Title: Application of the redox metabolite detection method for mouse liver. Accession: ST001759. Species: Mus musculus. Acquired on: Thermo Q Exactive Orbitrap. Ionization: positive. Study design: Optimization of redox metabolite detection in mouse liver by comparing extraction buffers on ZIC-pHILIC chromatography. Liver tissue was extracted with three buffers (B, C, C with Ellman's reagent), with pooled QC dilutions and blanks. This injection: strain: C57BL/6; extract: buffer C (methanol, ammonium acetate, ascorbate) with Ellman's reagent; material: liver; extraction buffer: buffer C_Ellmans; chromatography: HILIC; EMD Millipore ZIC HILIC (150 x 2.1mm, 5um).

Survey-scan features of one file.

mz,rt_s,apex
497.057,604,6.5e4
573.492,604,5.9e4
274.990,604,4.6e4
284.053,604,3.8e4
358.123,604,3.0e4
388.181,604,2.9e4
249.063,606,7.6e4
210.061,606,5.9e4
559.095,606,5.3e4
97.028,606,5.3e4
405.009,606,4.6e4
472.001,606,4.6e4
159.138,606,3.4e4
125.096,606,3.0e4
652.053,609,1.2e5
138.055,609,1.0e5
369.007,609,9.8e4
212.043,609,8.4e4
276.119,609,7.1e4
213.016,609,4.5e4
422.036,609,4.3e4
381.079,609,4.1e4
227.064,609,3.5e4
157.080,609,2.5e4
249.144,609,2.4e4
357.122,611,1.4e5
511.097,611,7.1e4
674.033,611,4.4e4
228.018,611,3.6e4
226.097,611,3.2e4
381.100,611,3.0e4
138.091,611,3.0e4
168.138,611,2.9e4
185.154,611,2.4e4
518.432,611,2.3e4
156.987,613,1.2e5
172.072,613,6.8e4
251.034,613,6.4e4
144.987,613,5.8e4
382.990,613,4.3e4
611.184,613,3.8e4
340.268,613,3.0e4
252.123,613,2.9e4
278.012,613,2.9e4
107.070,613,2.6e4
272.008,613,2.4e4
124.041,613,2.1e4
758.220,613,2.0e4
236.998,615,1.2e5
451.007,615,9.5e4
469.018,615,5.2e4
193.008,615,3.4e4
520.436,615,2.8e4
401.000,615,2.6e4
157.134,617,3.5e4
217.107,617,2.2e4
231.097,620,1.3e5
196.980,620,9.2e4
268.104,620,8.1e4
116.071,620,6.8e4
185.092,620,6.1e4
126.103,620,5.3e4
239.103,620,5.0e4
209.003,620,4.3e4
125.107,620,4.1e4
215.103,620,4.0e4
143.082,620,3.9e4
170.129,620,3.9e4
460.269,620,3.6e4
340.394,620,3.6e4
327.253,620,3.4e4
141.066,620,3.3e4
111.055,620,3.2e4
274.975,620,3.2e4
380.337,620,3.1e4
250.000,620,3.0e4
128.071,620,3.0e4
332.999,620,2.4e4
178.131,620,2.3e4
124.059,620,2.2e4
142.086,620,2.1e4
293.989,622,5.3e4
235.056,622,4.6e4
439.142,622,3.9e4
585.045,622,3.1e4
206.067,622,3.1e4
182.165,622,3.0e4
213.048,622,2.8e4
159.138,622,2.7e4
186.185,622,2.5e4
393.018,624,1.5e5
292.955,624,2.5e4
320.001,624,2.3e4
220.178,624,1.9e4
250.051,626,5.9e4
96.957,626,4.5e4
173.165,626,3.7e4
127.075,626,3.1e4
214.032,626,3.0e4
244.191,626,2.5e4
141.139,626,2.5e4
445.120,626,2.1e4
231.159,626,1.7e4
202.922,628,7.7e4
136.950,628,6.1e4
493.350,628,3.1e4
357.283,628,2.6e4
236.113,628,2.5e4
187.133,628,2.5e4
252.123,628,2.3e4
332.006,628,2.2e4
144.928,631,5.9e4
162.929,631,5.3e4
169.122,631,3.2e4
229.235,631,3.2e4
186.944,631,3.2e4
287.221,631,2.9e4
250.188,631,2.9e4
226.097,631,2.5e4
135.081,631,2.1e4
185.990,633,7.4e4
262.151,633,4.3e4
130.086,633,4.1e4
208.191,633,3.2e4
101.060,633,3.0e4
265.180,633,2.5e4
258.110,635,1.5e5
132.077,635,1.4e5
208.118,635,1.4e5
164.008,635,9.7e4
327.116,635,6.9e4
234.097,635,6.6e4
266.123,635,5.2e4
163.080,635,5.1e4
150.998,635,4.8e4
232.043,635,4.6e4
132.102,635,4.4e4
173.092,635,4.0e4
476.322,635,3.5e4
372.066,635,3.2e4
240.142,635,3.0e4
512.416,635,3.0e4
131.118,635,3.0e4
362.211,635,2.9e4
139.075,635,2.9e4
332.999,635,2.6e4
185.154,635,2.5e4
116.107,635,2.4e4
297.058,635,2.4e4
612.181,635,2.1e4
324.059,637,1.1e5
374.129,637,9.6e4
146.165,637,7.3e4
178.993,637,7.1e4
300.038,637,6.7e4
346.041,637,4.1e4
243.965,637,3.9e4
166.098,637,3.7e4
141.091,637,3.4e4
261.121,637,3.4e4
305.268,637,3.1e4
280.162,637,2.9e4
198.113,637,2.9e4
521.381,637,2.7e4
125.096,637,2.4e4
493.408,637,2.3e4
305.001,639,1.2e5
323.144,639,8.2e4
220.925,639,4.5e4
449.366,639,4.1e4
327.078,639,4.1e4
183.149,639,3.3e4
239.103,639,3.0e4
471.105,639,3.0e4
450.019,639,2.5e4
379.085,642,1.5e5
164.930,642,9.8e4
335.073,642,7.4e4
218.984,642,6.1e4
217.950,642,6.0e4
203.007,642,4.7e4
109.028,642,4.6e4
335.135,642,4.4e4
262.907,642,4.4e4
357.056,642,2.6e4
157.170,642,2.4e4
260.010,642,2.1e4
201.087,642,2.1e4
141.051,644,7.5e4
148.025,644,3.8e4
123.117,644,2.5e4
177.091,644,2.5e4
236.113,644,2.2e4
274.975,646,1.6e5
276.155,646,6.6e4
631.149,646,5.8e4
245.056,646,3.6e4
180.045,646,3.4e4
340.393,646,3.2e4
170.129,646,2.9e4
